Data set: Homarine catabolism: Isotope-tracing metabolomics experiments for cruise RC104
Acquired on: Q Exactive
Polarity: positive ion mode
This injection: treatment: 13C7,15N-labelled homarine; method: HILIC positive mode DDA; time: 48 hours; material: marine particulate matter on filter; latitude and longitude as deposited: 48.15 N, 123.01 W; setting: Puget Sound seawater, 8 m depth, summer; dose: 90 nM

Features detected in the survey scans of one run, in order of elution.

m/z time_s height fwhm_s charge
174.0759 432 8.8e3 21 -
109.0763 434 4.7e4 23 -
115.0607 435 3.5e4 8 -
354.1628 435 2.8e4 14 -
145.0988 435 1.6e4 12 -
145.9854 435 1.6e4 50 -
288.1515 435 1.4e4 20 -
95.0494 435 1.2e4 17 -
206.0248 435 9.9e3 8 -
263.1109 436 6.8e4 15 1
361.1601 436 3.6e4 23 1
317.1816 436 1.2e4 51 -
127.0156 436 1.1e4 18 -
266.0535 436 8.9e3 20 -
227.1024 438 6.4e4 16 -
85.0514 438 5.8e4 17 -
126.7029 438 1.8e4 20 -
95.0859 438 1.2e4 31 -
142.1226 438 1.2e4 44 -
219.1701 438 1.1e4 11 -
157.0284 438 1.1e4 53 -
202.9178 438 8.9e3 17 -
181.0306 439 3.4e4 23 -
158.1651 439 1.9e4 48 -
311.1405 439 1.7e4 22 -
274.0567 439 1.4e4 48 -
278.1166 439 1.3e4 63 -
131.1179 439 1.3e4 71 -
194.0813 439 1.2e4 13 -
101.0713 439 1.1e4 14 -
283.9027 439 1.1e4 24 -
198.1124 439 1.1e4 63 -
93.0218 439 9.1e3 47 -
216.0954 439 8.9e3 20 -
340.1547 441 9.0e4 16 1
201.0521 441 9.0e4 24 -
106.0865 441 8.4e4 58 -
236.1643 441 6.5e4 23 -
287.1482 441 5.3e4 27 -
98.9845 441 4.8e4 33 -
84.0579 441 3.3e4 13 -
270.1208 441 3.2e4 23 -
140.0106 441 2.5e4 27 -
223.0340 441 2.0e4 23 -
301.1390 441 1.8e4 34 -
144.9274 441 1.6e4 55 -
207.1702 441 1.6e4 13 -
387.2709 441 1.6e4 35 -
241.0817 441 1.5e4 19 -
148.9933 441 9.3e3 25 -
436.3415 441 8.8e3 17 -
286.1414 442 5.9e4 10 -
338.1601 442 3.3e4 20 -
208.0967 442 2.6e4 34 -
310.1287 442 2.2e4 16 -
172.0966 442 1.8e4 51 -
127.4441 442 1.7e4 20 -
207.0590 442 1.6e4 40 -
226.1311 442 1.4e4 15 -
186.1124 442 1.4e4 39 -
75.9050 442 1.2e4 11 -
123.0072 442 1.2e4 27 -
286.3937 442 1.1e4 20 -
181.0970 442 1.1e4 30 -
261.1207 442 9.3e3 15 -
182.1902 442 8.9e3 24 -
104.1073 443 2.2e4 32 -
127.0993 443 1.4e4 13 -
165.0639 443 1.2e4 48 -
228.1057 443 1.1e4 11 -
183.1127 443 1.0e4 23 -
143.0107 443 9.1e3 26 -
115.0608 445 3.8e4 5 -
77.0733 445 3.6e4 16 -
226.1071 445 2.3e4 23 -
143.1542 445 1.6e4 57 -
258.1446 445 1.2e4 39 -
217.1181 445 1.2e4 40 -
200.1280 445 1.0e4 46 -
266.9552 445 9.1e3 34 -
197.0920 446 5.1e4 34 -
148.0967 446 4.4e4 27 -
251.1025 446 4.0e4 18 -
120.9723 446 3.1e4 58 -
229.1215 446 2.6e4 16 -
339.1410 446 2.1e4 12 -
269.1129 446 1.9e4 16 -
206.0457 446 1.5e4 16 -
82.5376 446 1.2e4 35 -
126.0663 446 1.1e4 11 -
392.2869 446 1.1e4 7 -
286.1414 447 4.7e4 11 -
150.1124 447 2.3e4 18 -
103.0869 447 1.7e4 80 -
336.3257 447 1.5e4 12 -
180.1017 447 1.4e4 54 -
103.0506 447 1.3e4 25 -
88.1126 447 9.5e3 28 -
114.0575 448 2.6e4 11 -
238.1157 448 2.6e4 15 -
141.1134 448 1.7e4 46 -
206.0248 448 9.3e3 14 -
158.0963 448 9.3e3 23 -
303.1661 448 8.8e3 13 -
94.5460 450 5.8e4 24 -
217.1069 450 5.6e4 7 -
144.0687 450 5.0e4 13 -
137.0652 450 2.4e4 9 -
114.0512 450 2.3e4 18 -
228.0686 450 1.9e4 65 -
234.1850 450 1.9e4 70 -
158.0943 450 1.8e4 23 -
182.0811 450 1.6e4 18 -
162.9843 450 1.4e4 41 -
190.0498 450 1.1e4 9 -
202.1436 450 1.1e4 16 -
134.0324 451 3.5e4 16 -
244.1112 451 3.0e4 25 -
235.0802 451 1.2e4 9 -
235.0901 453 4.4e4 37 -
115.0545 453 1.9e4 41 -
176.0916 453 1.1e4 14 -
428.2748 453 9.2e3 11 -
168.0654 454 1.8e4 41 -
176.0657 454 1.4e4 13 -
110.0715 454 1.3e4 78 -
220.1694 454 1.1e4 33 -
184.1808 454 1.1e4 11 -
114.0448 454 9.3e3 16 -
94.5459 455 7.7e4 29 -
236.1242 455 5.9e4 22 1
135.1056 455 3.1e4 19 -
211.1076 455 2.2e4 36 -
234.0561 455 2.0e4 21 -
359.2649 455 1.3e4 24 -
127.0503 455 9.0e3 13 -
193.1546 456 4.7e4 21 -
277.1506 456 3.1e4 22 -
78.9563 456 1.7e4 56 -
185.0770 456 1.5e4 13 -
255.1448 456 1.4e4 32 -
136.1090 456 1.0e4 11 -
181.0307 458 5.8e4 19 -
111.0393 458 2.2e4 16 -
158.0811 458 1.5e4 41 -
173.1284 458 1.1e4 9 -
142.0541 458 9.0e3 9 -
89.1078 459 3.5e4 77 -
137.9837 459 2.0e4 47 -
95.0492 459 1.1e4 5 -
84.0579 460 4.0e4 19 -
161.1001 460 3.0e4 17 -
100.0397 460 2.3e4 90 -
206.1386 460 1.7e4 13 -
141.1384 460 1.5e4 10 -
195.1227 460 1.3e4 28 -
191.0928 460 1.0e4 12 -
75.0559 462 2.1e4 18 -
124.0039 462 1.5e4 11 -
536.1650 462 1.3e4 10 -
223.0964 462 1.2e4 19 -
225.0204 462 1.1e4 19 -
182.1174 463 4.2e4 31 -
143.0484 463 4.0e4 58 -
142.0517 463 3.6e4 21 -
139.1228 463 3.2e4 91 -
275.0906 463 2.3e4 34 -
177.0544 463 1.2e4 40 -
436.3416 464 1.7e4 13 -
301.9849 466 3.6e4 10 -
208.1000 466 3.3e4 20 -
184.1331 466 3.2e4 20 -
96.0812 466 2.2e4 79 -
221.0231 466 1.7e4 15 -
100.0247 466 1.6e4 37 -
192.1228 467 6.6e4 20 -
165.0508 467 2.1e4 11 -
118.1021 469 6.3e4 24 -
118.1810 469 4.6e4 13 -
137.0266 469 4.6e4 12 -
163.0327 469 3.2e4 42 -
118.0497 470 3.2e4 11 -
184.0454 470 2.2e4 22 -
215.0893 472 2.0e4 17 -
124.1001 473 8.1e4 12 -
117.7616 473 3.5e4 7 -
102.0552 474 5.0e4 22 -
318.1117 474 4.7e4 20 -
137.1153 474 4.7e4 37 -
161.0919 475 8.2e4 47 -
101.0826 475 7.3e4 6 -
140.0681 475 6.0e4 17 -
199.0926 475 5.9e4 15 -
89.1078 475 4.4e4 17 -
62.9824 475 3.3e4 104 -
186.9439 475 3.3e4 30 -
60.0581 475 2.8e4 29 -
182.0671 475 2.6e4 22 -
82.0531 475 2.5e4 21 -
162.0759 476 4.6e4 13 -
229.9942 476 4.4e4 18 -
87.0939 476 2.1e4 44 -
102.0342 478 6.7e4 45 -
257.1526 478 3.9e4 90 -
191.1389 478 2.8e4 16 -
255.0822 478 2.7e4 20 -
117.9676 479 8.2e4 6 -
232.1289 479 3.5e4 22 -
165.1467 479 2.3e4 12 -
118.1537 480 6.0e4 20 -
220.1330 480 2.8e4 124 -
151.1309 480 2.5e4 16 -
155.0538 481 7.1e4 17 -
118.1068 481 5.6e4 24 -
257.1492 481 3.9e4 123 -
111.0555 481 2.3e4 16 -
275.0984 481 2.3e4 24 -
200.0827 483 2.2e4 15 -
182.0844 483 2.0e4 10 -
80.0500 483 1.9e4 104 -
231.0282 484 8.3e4 27 -
118.0724 484 7.2e4 8 -
170.9697 484 5.2e4 21 -
153.0535 484 4.5e4 20 -
144.0654 484 2.5e4 59 -
155.0603 484 2.4e4 8 -
203.1389 485 7.9e4 17 -
98.0968 485 3.3e4 8 -
199.0731 485 2.3e4 15 -
256.2631 485 1.8e4 29 -
139.0461 485 1.5e4 22 -
119.0603 487 7.6e4 20 -
290.0856 487 5.4e4 23 -
178.0722 487 2.5e4 13 -
161.0959 488 3.4e4 16 -
205.0993 488 3.2e4 5 -
269.1007 488 2.3e4 11 -
177.0545 488 1.8e4 20 -
164.1361 488 1.6e4 17 -
307.0436 488 1.6e4 13 -
205.1181 488 1.4e4 11 -
256.1288 489 8.1e4 18 -
96.0448 489 6.7e4 21 -
291.0696 489 5.1e4 15 -
83.0657 489 2.2e4 28 -
217.0886 489 1.5e4 35 -
242.2224 489 1.4e4 35 -
83.0561 489 1.4e4 23 -
104.1073 489 1.2e4 48 -
123.6654 489 1.2e4 12 -
384.4025 489 1.0e4 8 -
104.0531 491 5.5e4 16 -
205.0931 491 5.0e4 15 -
165.0639 491 3.3e4 21 -
151.0552 491 2.5e4 21 -
213.0541 491 2.2e4 17 -
182.0811 491 2.0e4 12 -
254.0806 491 2.0e4 19 -
230.2476 491 2.0e4 71 -
193.0203 491 1.9e4 17 -
155.0686 491 1.8e4 17 -
162.1276 491 1.5e4 45 -
146.0269 491 1.5e4 9 -
273.2532 491 1.3e4 34 -
93.0218 491 1.0e4 16 -
231.1337 492 7.1e4 21 -
148.0425 492 6.4e4 21 -
164.0566 492 6.3e4 17 -
141.0310 492 4.8e4 37 -
117.7561 492 2.2e4 8 -
134.0964 492 1.6e4 9 -
144.1381 492 1.2e4 46 -
142.0863 492 1.1e4 13 -
314.1454 493 6.2e4 19 -
105.0450 493 2.3e4 113 -
182.1538 493 1.5e4 15 -
234.0721 493 1.5e4 19 -
199.1803 493 1.3e4 69 -
212.0200 493 1.2e4 11 -
107.0607 493 8.9e3 8 -
203.1024 493 8.7e3 11 -
231.1701 495 2.6e4 20 -
270.0910 495 2.2e4 19 -
95.0496 495 2.0e4 15 -
258.1446 495 1.7e4 15 -
492.3232 495 1.2e4 53 -
141.1133 496 1.2e4 69 -
112.0620 496 1.2e4 17 -
233.0380 496 1.2e4 29 -
135.1015 496 1.1e4 8 -
215.0889 497 1.5e4 34 -
89.1078 499 3.1e4 34 -
206.1207 499 3.0e4 9 -
207.1702 499 2.5e4 17 -
145.0720 499 1.6e4 40 -
65.0267 499 9.7e3 21 -
384.4024 499 8.8e3 17 -
161.0958 500 2.5e4 10 -
215.1386 500 2.1e4 16 -
272.1237 500 1.4e4 42 -
145.9854 501 1.5e4 43 -
195.9742 501 1.5e4 45 -
142.1226 501 1.2e4 22 -
125.0196 501 1.1e4 16 -
148.0392 503 1.0e4 37 -
139.0519 504 9.1e4 16 -
206.1208 504 4.0e4 11 -
84.0578 504 2.7e4 7 -
201.0248 504 1.9e4 16 -
144.0783 504 1.6e4 5 -
133.0634 504 1.5e4 68 -
396.3943 504 1.0e4 13 -
93.0577 506 1.7e4 17 -
276.1551 506 1.4e4 21 -
243.2065 506 1.3e4 26 -
266.9551 506 1.2e4 39 -
112.0871 506 1.1e4 53 -
82.0143 507 7.8e4 44 -
208.1000 507 4.1e4 22 -
138.4753 507 3.1e4 10 -
196.1080 507 1.9e4 17 -
98.0717 507 1.2e4 105 -
330.1291 507 1.2e4 39 -
95.0859 507 1.0e4 10 -
89.0602 507 9.3e3 10 -
92.0499 507 8.9e3 16 -
137.6361 508 3.3e4 10 -
174.1236 508 2.5e4 22 -
161.1072 508 2.4e4 107 -
133.0760 508 2.3e4 18 -
299.1233 508 1.9e4 25 -
110.0603 508 1.8e4 21 -
274.0566 508 1.5e4 37 -
168.0253 508 1.3e4 41 -
157.0759 508 1.0e4 6 -
156.1018 508 9.2e3 17 -
286.2121 508 8.7e3 21 -
299.1597 509 2.9e4 34 -
199.1048 509 2.8e4 17 -
348.1416 509 2.1e4 25 -
173.1283 509 1.6e4 21 -
138.0852 509 1.5e4 14 -
208.0929 509 1.1e4 24 -
132.0808 509 1.1e4 20 -
229.1989 509 9.8e3 10 -
189.1596 511 6.4e4 29 -
163.0327 511 4.3e4 38 -
231.9827 511 1.4e4 47 -
356.1909 511 1.4e4 35 -
217.1068 511 1.4e4 74 -
239.9846 511 1.3e4 38 -
223.0207 511 1.1e4 34 -
195.1225 511 1.1e4 15 -
160.1079 512 7.6e4 25 -
204.1052 512 2.9e4 21 -
314.9974 512 2.6e4 35 -
185.0770 512 2.4e4 41 -
223.9864 512 1.8e4 39 -
188.0375 512 1.4e4 16 -
101.0713 512 1.2e4 33 -
303.9587 512 9.4e3 17 -
159.0763 513 3.8e4 28 -
186.1123 513 3.3e4 20 -
124.0039 513 2.2e4 32 -
189.0738 513 1.7e4 30 -
137.9838 513 1.7e4 48 -
99.0556 513 1.2e4 64 -
213.0943 513 1.2e4 19 -
245.9682 513 1.1e4 21 -
221.0231 515 3.3e4 33 -
206.1003 515 2.3e4 20 -
178.1224 515 1.6e4 17 -
175.1228 515 1.5e4 110 -
217.1181 515 1.3e4 26 -
259.0079 515 1.2e4 23 -
87.0558 515 1.1e4 27 -
120.9723 516 5.0e4 41 -
204.0865 516 3.1e4 40 -
219.9891 516 1.8e4 34 -
267.9762 516 1.7e4 42 -
115.0607 516 1.5e4 7 -
238.9878 516 1.3e4 31 -
161.9986 516 1.1e4 18 -
384.3578 516 9.1e3 9 -
113.0478 517 4.0e4 17 -
169.0970 517 2.8e4 20 -
199.1440 517 2.4e4 17 -
166.0497 517 2.1e4 45 -
247.1031 517 1.9e4 15 -
179.0538 517 1.9e4 48 -
157.0283 517 1.8e4 85 -
126.0774 517 1.1e4 30 -
311.9659 517 9.0e3 9 -
317.1339 519 8.2e4 24 1
100.0396 519 4.8e4 26 -
266.0744 519 3.6e4 14 -
116.0578 519 2.4e4 14 -
138.0271 519 1.6e4 21 -
201.1344 519 1.5e4 15 -
487.1777 519 1.0e4 9 -
